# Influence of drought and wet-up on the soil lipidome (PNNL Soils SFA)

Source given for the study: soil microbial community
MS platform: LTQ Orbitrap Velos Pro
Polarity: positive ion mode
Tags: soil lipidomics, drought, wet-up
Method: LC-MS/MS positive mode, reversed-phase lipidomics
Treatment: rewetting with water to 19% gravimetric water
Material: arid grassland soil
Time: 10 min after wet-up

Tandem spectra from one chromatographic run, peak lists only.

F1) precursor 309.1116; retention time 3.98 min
#peak_mz	Abundance
239.0302	6
249.1002	5
251.1661	7
273.1903	13
281.1758	5
290.1617	9
291.1186	100
292.1487	13

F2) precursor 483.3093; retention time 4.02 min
#peak_mz	Abundance
107.0852	13
133.1010	21
135.1166	57
147.0801	12
225.0754	24
243.1739	15
275.1274	14
313.1791	12
329.1747	18
339.1944	16
341.1744	12
347.1847	12
379.2260	13
391.2260	16
395.2571	35
397.2370	22
409.2369	19
415.2478	21
429.2785	12
447.2892	62
465.3000	100
483.3126	84

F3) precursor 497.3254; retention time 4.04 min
#peak_mz	Abundance
107.0852	17
133.1010	31
135.1167	63
145.0649	17
147.0804	38
163.0754	19
239.0914	44
243.1741	25
289.1431	23
327.1956	16
339.1953	20
343.1904	22
355.1898	17
377.2460	18
395.2578	49
405.2426	22
411.2525	28
423.2528	23
429.2633	20
461.3054	66
479.3162	100
497.3302	73

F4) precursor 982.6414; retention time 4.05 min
#peak_mz	Abundance
173.1283	15
201.1231	20
296.1967	31
310.2158	15
314.2068	24
328.2476	29
338.2321	15
356.2431	28
397.2436	24
407.2545	15
425.2644	63
427.2900	14
443.2744	17
478.3011	21
496.3120	26
510.3579	28
538.3480	39
556.3555	14
581.4012	16
591.3859	43
609.3961	100
627.4064	27

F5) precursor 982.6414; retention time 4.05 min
#peak_mz	Abundance
609.4120	25
627.4293	100
964.6194	18

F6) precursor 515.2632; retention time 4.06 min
#peak_mz	Abundance
153.0458	6
171.0560	4
317.1574	5
333.1696	12
335.1842	35
351.1846	26
479.2706	29
497.2755	100

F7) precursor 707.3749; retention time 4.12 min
#peak_mz	Abundance
327.0562	4
345.2127	5
431.2217	7
432.2084	6
567.3268	10
581.2993	8
605.3691	5
619.3642	6
621.4449	4
623.3486	6
637.4204	5
639.3790	28
647.2114	5
649.3931	5
651.2600	17
663.4526	5
671.3389	16
679.5735	4
688.7156	19
689.4340	100
690.3513	37

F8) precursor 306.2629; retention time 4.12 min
#peak_mz	Abundance
121.9763	23
222.0684	4
233.1443	6
236.1046	4
244.2321	7
248.1206	6
258.2733	21
261.1526	4
264.2381	6
270.1251	9
274.0532	6
278.1766	8
287.1202	5
288.0829	100
289.1706	46

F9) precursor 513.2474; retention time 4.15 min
#peak_mz	Abundance
147.0373	5
153.0529	6
331.1873	5
335.1917	19
349.1758	26
445.2756	4
477.3056	17
495.2604	100

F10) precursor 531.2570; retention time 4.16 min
#peak_mz	Abundance
153.0612	4
335.1856	22
367.1677	23
445.2990	9
463.2137	6
477.3159	5
495.3630	14
512.4544	5
513.3288	100
514.2679	8

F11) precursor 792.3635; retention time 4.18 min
#peak_mz	Abundance
154.9883	11
240.9447	31
259.0374	10
327.0103	33
345.0657	29
412.9795	26
430.3785	4
431.1808	49
499.0516	24
517.2043	72
585.0641	20
603.3036	28
670.6304	5
671.3621	10
689.2573	19
756.5350	6
757.3855	6
774.6266	41
775.3926	100

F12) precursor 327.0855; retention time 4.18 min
#peak_mz	Abundance
201.0972	6
225.1531	5
227.0922	6
235.2300	5
251.0631	5
253.1145	8
257.1842	5
267.1675	12
269.0909	4
271.1375	8
280.2972	5
281.1726	9
285.0560	8
291.2263	9
295.0765	7
299.1526	9
308.1379	22
309.1505	100
310.2607	13
313.0679	15

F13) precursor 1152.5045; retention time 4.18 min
#peak_mz	Abundance
143.0701	5
153.0535	6
155.0699	100
171.0649	27
173.0804	8
239.0901	6
241.1072	10
257.1016	27
259.1166	4
343.1382	24
429.1740	21
515.2108	10
601.2481	7

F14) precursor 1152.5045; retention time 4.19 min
#peak_mz	Abundance
343.0776	4
429.1058	7
515.2249	13
601.3027	11
687.2651	12
773.3157	9
859.3945	11
945.4470	5
1031.4788	4
1117.5189	100
1134.5852	7

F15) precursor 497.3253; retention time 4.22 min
#peak_mz	Abundance
93.0695	22
107.0851	24
133.1009	44
135.1167	75
145.0646	28
147.0802	45
239.0911	66
243.1739	29
289.1428	30
327.1948	22
339.1939	28
343.1902	24
355.1897	22
377.2452	27
395.2573	53
405.2423	27
411.2525	39
423.2523	27
429.2627	26
461.3051	72
479.3151	100
497.3286	90

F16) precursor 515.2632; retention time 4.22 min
#peak_mz	Abundance
147.0291	7
153.0269	11
163.0311	5
171.0451	7
299.0970	6
315.1758	4
317.1712	7
333.1486	11
335.1807	34
351.1711	18
367.1828	6
479.2754	30
496.4424	4
497.2939	100
498.3356	4

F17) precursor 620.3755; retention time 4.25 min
#peak_mz	Abundance
168.0426	4
295.1059	11
309.1581	6
390.2086	4
394.2216	9
408.2510	25
422.3077	7
425.4152	4
436.2742	6
479.4364	4
483.3741	5
507.2827	100
521.3392	80
535.3877	28
544.3719	15
549.3444	19
575.3855	21
592.3925	93
602.3698	30
603.3610	6

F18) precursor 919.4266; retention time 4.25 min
#peak_mz	Abundance
572.3536	4
817.5978	5
843.5666	4
851.4030	7
859.5262	15
865.6874	4
883.3977	15
887.4889	6
891.7239	5
901.4810	100
902.4138	12

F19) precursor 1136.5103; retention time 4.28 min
#peak_mz	Abundance
240.9247	43
259.0628	15
326.9392	92
345.1031	55
413.2213	56
431.1483	76
499.0823	85
517.1957	100
584.0327	15
585.1879	74
603.3726	76
669.3376	11
670.6583	26
671.3047	61
689.2605	57
757.1559	55
775.1511	39
843.4340	20
861.4464	14
929.2626	15
1118.6393	35
1119.5077	29

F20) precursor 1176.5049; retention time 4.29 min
#peak_mz	Abundance
661.4537	8
662.3040	18
684.4455	6
712.7103	10
806.4728	6
1051.2045	9
1075.5500	5
1100.5472	8
1103.8204	6
1105.1664	8
1107.6550	12
1108.8580	6
1116.6255	11
1120.1239	8
1122.7947	9
1132.8978	11
1140.7272	16
1144.6440	31
1154.5630	7
1158.1666	48
1158.7783	100
1159.6561	12

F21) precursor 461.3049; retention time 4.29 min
#peak_mz	Abundance
321.2821	5
325.1925	4
327.2464	5
335.2537	4
341.2113	7
359.1416	11
377.2902	23
391.1646	7
393.1502	7
405.2049	18
415.3673	4
419.2198	19
425.2608	19
433.2701	15
443.2182	100
444.2148	5

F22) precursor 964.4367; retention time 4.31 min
#peak_mz	Abundance
240.9035	72
259.0178	21
326.9103	95
345.0866	64
411.7276	5
412.9686	67
431.1418	93
498.5656	17
499.2052	47
517.1611	100
585.0366	66
603.2379	100
670.0455	6
671.2050	52
689.2358	66
756.6790	9
757.2916	25
775.3196	26
843.1993	13
861.3506	13
946.7193	23
947.4985	52

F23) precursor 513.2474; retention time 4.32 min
#peak_mz	Abundance
147.0392	6
153.0623	6
171.0276	5
313.0989	5
331.1706	8
335.1613	23
349.1438	32
445.2118	4
477.3015	16
495.2311	100

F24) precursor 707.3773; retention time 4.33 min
#peak_mz	Abundance
549.2538	5
555.2548	7
557.3289	4
567.2700	29
581.3852	7
605.3250	9
619.3951	5
621.3885	6
623.2946	15
639.3492	49
647.1997	5
649.3578	4
651.3014	25
663.4551	5
671.4384	13
688.5003	14
689.3994	100
690.3573	6

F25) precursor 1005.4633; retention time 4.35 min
#peak_mz	Abundance
590.3866	7
608.6572	7
704.1943	6
792.6606	5
822.3323	5
891.5557	7
917.4865	7
929.4550	6
945.5522	14
946.5058	6
947.5806	11
959.6116	7
961.7494	6
968.8327	6
969.6599	13
970.6812	13
972.0527	6
973.7369	16
977.5275	7
986.8464	41
987.6794	100
988.5765	19

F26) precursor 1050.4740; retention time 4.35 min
#peak_mz	Abundance
240.9770	63
326.9747	86
345.0877	48
412.9703	70
431.1539	82
498.1000	14
499.1450	72
517.1955	100
584.0791	10
585.2341	61
603.2535	88
671.1259	79
689.3893	64
756.2092	11
757.2350	36
775.4052	35
843.3894	24
861.4284	10
929.2802	11
1014.7336	13
1032.6562	81
1033.5291	48

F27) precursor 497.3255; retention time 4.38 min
#peak_mz	Abundance
107.0851	16
133.1009	28
135.1166	66
145.0645	26
147.0802	38
239.0911	39
243.1738	20
289.1429	20
327.1950	17
339.1941	21
343.1899	21
345.2051	16
377.2451	20
393.2396	15
395.2572	53
405.2408	19
411.2520	30
423.2526	24
429.2627	21
461.3047	65
479.3152	100
497.3293	71

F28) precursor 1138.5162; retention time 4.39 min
#peak_mz	Abundance
155.0699	100
156.0732	25
241.1067	10

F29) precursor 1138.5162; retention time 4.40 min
#peak_mz	Abundance
241.1024	54
326.9889	100
328.1463	59
345.1479	60
413.1803	46
414.1065	43
431.1899	85
499.0449	68
500.1993	70
517.2106	76
518.2540	68
585.1147	48
586.2557	62
587.2681	42
604.2852	62
605.2879	47
671.2465	53
672.3659	64
673.3856	55
691.3688	47
1120.6461	64
1121.6045	45

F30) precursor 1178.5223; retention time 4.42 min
#peak_mz	Abundance
399.1467	12
499.5049	12
599.3995	41
734.3482	9
748.6054	9
900.5594	7
1015.7159	7
1022.4047	9
1044.2058	8
1106.6716	7
1109.3656	11
1115.5382	11
1116.5609	7
1120.8010	12
1124.5649	7
1134.2400	8
1142.5834	9
1146.8107	13
1150.9622	14
1160.6451	100
1161.8948	16
1169.5494	9

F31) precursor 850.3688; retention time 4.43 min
#peak_mz	Abundance
327.1050	10
489.1044	9
571.2850	24
599.4166	5
627.4073	8
737.4072	5
779.4174	5
790.1002	5
792.3510	6
796.6483	4
805.6881	4
806.4171	4
814.5261	17
815.4371	13
822.5697	5
832.4366	100
833.4769	21
841.1318	4

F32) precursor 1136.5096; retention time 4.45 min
#peak_mz	Abundance
240.9484	51
259.0125	10
326.9514	100
345.1512	55
412.0960	17
413.0442	69
431.1243	85
499.0056	86
517.2781	78
584.0433	11
585.1245	89
603.2237	74
671.1826	66
689.2432	56
756.0137	10
757.2407	46
775.3042	38
843.3707	23
861.3132	27
929.1457	16
1118.8981	11
1119.6600	24

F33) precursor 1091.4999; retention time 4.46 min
#peak_mz	Abundance
329.3086	6
461.2992	7
592.5125	5
613.7358	6
637.3566	6
883.4942	6
902.7693	6
907.6844	10
923.3074	5
977.7373	6
989.7292	15
990.8044	6
1003.4669	10
1019.5688	7
1031.6886	9
1037.7168	8
1047.6104	14
1055.7592	5
1059.6644	5
1069.6575	6
1073.6556	100
1082.7603	14

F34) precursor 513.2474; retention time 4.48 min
#peak_mz	Abundance
147.0385	8
153.0664	8
171.0789	6
299.1368	4
313.2228	5
317.1782	6
331.1498	8
335.1832	44
349.1486	44
477.3143	7
495.2545	100

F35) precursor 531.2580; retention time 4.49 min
#peak_mz	Abundance
123.0801	10
133.0281	12
147.0801	100
153.0908	10
179.0700	46

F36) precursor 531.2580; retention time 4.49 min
#peak_mz	Abundance
147.0302	5
153.1111	7
171.1244	4
299.1370	4
317.1467	5
335.1649	18
367.1622	20
431.3044	5
432.2829	7
463.2445	5
495.3223	13
502.3290	4
503.3525	9
513.2440	100

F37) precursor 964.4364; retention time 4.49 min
#peak_mz	Abundance
155.0699	100
241.1064	11

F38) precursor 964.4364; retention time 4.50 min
#peak_mz	Abundance
240.9280	58
259.1023	12
326.9747	76
345.0862	47
412.4875	16
413.1885	52
431.1158	70
499.0400	53
517.1856	82
585.2131	51
603.2904	73
670.6635	16
671.3476	27
689.3026	74
757.2642	31
775.2917	17
861.3967	14
928.4449	20
929.5842	18
945.7404	17
946.6013	100
947.5027	82

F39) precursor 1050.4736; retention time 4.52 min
#peak_mz	Abundance
241.0264	69
259.0773	13
327.1583	64
345.1233	60
412.2991	17
413.1825	40
431.0931	89
499.0309	79
517.2292	100
584.5946	24
585.2437	48
603.4042	70
671.2164	54
688.7556	22
689.4050	51
756.2797	19
757.3366	27
775.2404	38
843.2599	22
861.3895	20
1032.5806	27
1033.5449	63

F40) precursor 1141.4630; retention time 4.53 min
#peak_mz	Abundance
281.0991	3
367.1359	6
453.1724	9
539.2094	12
625.2460	15
711.2829	15
797.3189	13
883.3562	10
969.3922	10
1055.4294	10
1141.4646	100

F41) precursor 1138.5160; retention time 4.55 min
#peak_mz	Abundance
240.9579	67
327.0276	100
328.0672	69
345.1299	48
413.2121	59
414.2196	53
431.1989	68
432.1734	57
498.9741	66
500.1262	68
517.2094	51
518.2700	60
585.1472	59
586.1604	69
587.1559	62
604.2415	56
605.3312	45
671.2995	46
672.3115	49
691.3719	58
759.3466	48
1121.3977	53

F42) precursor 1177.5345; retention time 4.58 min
#peak_mz	Abundance
393.4243	13
432.1765	13
497.5945	16
499.2144	42
555.3393	15
663.6024	25
672.2743	24
690.0701	13
1016.5693	18
1072.6259	17
1079.8037	21
1102.7797	25
1109.7034	29
1120.6768	33
1124.9667	21
1134.8440	25
1135.9369	40
1143.8132	13
1146.7546	18
1160.6359	100
1161.5032	36
1169.6117	13

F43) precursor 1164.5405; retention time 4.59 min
#peak_mz	Abundance
240.9631	48
259.0331	17
326.9600	100
345.1215	33
411.7713	5
413.0499	63
431.1857	58
497.8417	5
499.1327	64
517.2869	42
584.6033	13
585.2833	26
603.2646	36
670.7515	18
671.4111	25
689.3267	24
757.2086	17
775.3097	11
1119.5193	8
1121.8508	8
1128.6942	4
1146.7623	25

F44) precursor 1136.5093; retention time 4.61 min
#peak_mz	Abundance
240.9105	47
259.1273	15
327.0012	93
345.1825	46
413.0096	89
431.1559	83
499.2936	56
517.2714	66
585.0698	100
602.5149	11
603.3810	92
670.1942	15
671.2186	77
689.3104	68
756.0895	15
757.3058	51
775.3107	58
843.2858	25
861.3779	17
929.2612	17
1033.3790	10
1119.4401	29

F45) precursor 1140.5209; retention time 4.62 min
#peak_mz	Abundance
155.0699	100
156.0732	41
157.0747	8
188.8402	6
262.2453	6
269.0495	6
281.0989	9
298.2430	7
340.1628	7
363.9724	6
367.1338	12
453.1720	24
498.4415	7
539.2081	18
625.2471	18
658.1590	6
711.2864	18
729.7921	7
797.3138	13
812.1904	6
883.3556	12
969.4177	8

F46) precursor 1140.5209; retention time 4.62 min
#peak_mz	Abundance
240.9866	9
327.0642	14
328.0413	14
413.0344	16
432.0175	13
453.1674	18
501.0695	10
519.4382	9
539.2415	23
586.2719	12
587.2655	19
625.2935	51
672.3497	10
674.4045	10
711.2834	90
759.1461	12
797.3805	77
883.4920	82
969.4849	72
1055.5331	100
1122.6140	17
1123.5311	11

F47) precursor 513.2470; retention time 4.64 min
#peak_mz	Abundance
147.0572	8
153.0715	9
171.0470	6
299.1716	6
313.1583	4
317.1455	6
331.1769	6
335.1830	40
349.1849	34
477.4032	11
495.2988	100

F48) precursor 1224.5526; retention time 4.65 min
#peak_mz	Abundance
241.0298	38
326.9348	100
327.9050	40
345.0596	42
412.9658	70
414.0905	49
431.1343	65
432.1871	54
499.1404	84
500.1898	68
517.2089	56
518.2734	46
585.2747	67
586.2460	67
587.1667	58
604.2997	44
671.1462	49
672.2687	58
690.2841	41
691.4045	38
758.3782	58
759.2974	64

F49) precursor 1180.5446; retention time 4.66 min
#peak_mz	Abundance
647.4230	5
665.5141	6
695.5341	5
740.4670	6
846.7487	8
929.6001	6
1016.7802	7
1050.7882	6
1081.5970	5
1098.3652	5
1100.8315	5
1108.9142	13
1111.5105	5
1112.7930	11
1136.6407	21
1137.9098	9
1144.6451	7
1152.4336	5
1161.6318	26
1162.7382	100
1163.8629	16
1171.7872	10

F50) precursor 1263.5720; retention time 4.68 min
#peak_mz	Abundance
327.1466	14
497.2311	9
737.6738	16
748.3710	10
749.8405	11
949.8544	10
981.7910	12
997.9588	15
1087.4912	13
1114.7682	12
1140.0614	10
1179.5192	10
1182.4991	10
1187.6886	22
1203.5107	9
1214.9824	13
1219.8136	21
1230.0048	9
1239.0596	12
1245.7054	100
1254.8961	9
1256.0405	9

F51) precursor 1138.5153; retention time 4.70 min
#peak_mz	Abundance
155.0699	100
156.0733	24
157.0747	5
241.1068	10

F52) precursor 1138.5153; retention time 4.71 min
#peak_mz	Abundance
240.9836	61
327.1675	100
328.1157	72
345.1592	45
413.1115	76
414.1523	50
431.1802	44
432.2092	48
499.2427	65
500.1576	45
501.2468	57
517.2731	61
518.3188	65
585.3216	40
586.3793	43
587.2764	55
603.3245	46
604.2600	67
605.3400	53
672.4175	52
759.4072	46
1121.6659	41

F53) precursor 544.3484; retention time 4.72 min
#peak_mz	Abundance
346.2309	9
397.3398	9
417.4199	5
445.3083	100
473.2835	7
499.3429	17
516.3849	65
526.3619	16

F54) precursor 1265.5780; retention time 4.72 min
#peak_mz	Abundance
709.5215	9
750.4866	9
791.7224	14
817.6707	8
877.5865	7
880.6298	9
905.5125	7
956.4691	9
1139.5647	11
1179.9532	15
1195.0657	7
1196.2865	8
1203.5931	19
1205.2458	9
1207.8300	9
1220.6279	11
1221.5370	25
1228.8085	8
1229.7091	11
1235.6759	7
1246.8662	26
1247.7471	100

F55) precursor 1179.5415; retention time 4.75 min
#peak_mz	Abundance
690.2613	4
1135.5703	7
1136.9000	22
1143.4999	5
1144.8195	9
1161.6719	100
1162.7603	21

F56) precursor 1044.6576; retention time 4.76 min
#peak_mz	Abundance
592.3880	5
643.4835	33
661.4253	100
675.3806	6
879.7289	5
1026.6462	36

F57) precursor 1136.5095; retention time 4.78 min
#peak_mz	Abundance
241.0634	64
327.0065	100
345.1499	50
412.5076	21
413.2448	61
431.0930	92
497.7704	12
499.0797	99
517.2880	89
583.7205	21
585.1263	78
602.6195	12
603.2591	90
671.1364	72
689.4124	65
757.3277	60
775.4702	38
842.6318	12
843.4297	21
861.3658	32
1119.0598	17
1119.6742	29

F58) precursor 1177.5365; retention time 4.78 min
#peak_mz	Abundance
487.3540	9
511.3378	7
566.3653	7
585.0617	14
664.6957	9
670.0146	9
709.3486	7
785.3259	12
873.5309	8
939.5410	9
995.7503	7
1021.9777	9
1045.7964	12
1061.2019	11
1073.7278	14
1091.3024	7
1098.7228	7
1133.7028	8
1141.9313	22
1150.0022	9
1158.4387	9
1159.7046	100

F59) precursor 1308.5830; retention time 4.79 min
#peak_mz	Abundance
326.9987	100
345.1128	33
412.0184	15
413.1486	74
431.1655	51
498.6797	42
499.3053	74
517.1997	77
584.6397	27
585.2518	80
603.2264	70
670.6753	29
671.3313	70
689.3837	49
756.6614	25
757.3195	53
775.5208	25
842.6376	17
843.4655	41
861.3295	27
929.4451	26
1290.8511	22

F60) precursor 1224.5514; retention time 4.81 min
#peak_mz	Abundance
240.9926	46
327.0497	97
328.1476	60
345.0923	53
413.2246	88
414.0991	60
431.1532	82
432.1636	59
499.1586	78
500.1813	77
501.1861	51
517.1749	60
585.1613	62
586.1523	100
603.1595	58
604.2805	69
605.3396	51
671.4225	49
672.3080	66
673.3547	54
690.3960	59
759.3268	50

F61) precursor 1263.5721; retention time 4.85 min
#peak_mz	Abundance
334.1699	10
665.5211	11
719.4730	10
730.3815	9
737.3997	11
819.7249	11
821.3120	10
849.5057	17
901.5573	9
917.4995	9
989.0593	13
1136.5780	14
1175.4575	12
1176.8163	10
1177.7195	12
1187.6492	10
1205.7615	23
1213.7286	9
1231.8674	16
1233.0830	20
1244.9344	23
1245.7186	100

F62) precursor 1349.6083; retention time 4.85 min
#peak_mz	Abundance
723.4694	10
751.4708	8
835.9014	8
865.6851	8
873.6258	7
1167.9879	9
1206.4974	8
1219.3986	11
1247.8679	14
1259.7603	15
1274.0417	10
1280.7914	9
1287.6155	11
1306.0677	13
1313.7739	14
1315.3806	17
1317.9127	17
1318.6530	14
1322.0536	8
1327.9634	10
1331.5319	100
1332.5907	10

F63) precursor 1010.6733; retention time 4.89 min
#peak_mz	Abundance
558.5403	7
609.4248	28
627.4481	100
861.7706	6
879.6101	7
974.7723	4
992.7351	34
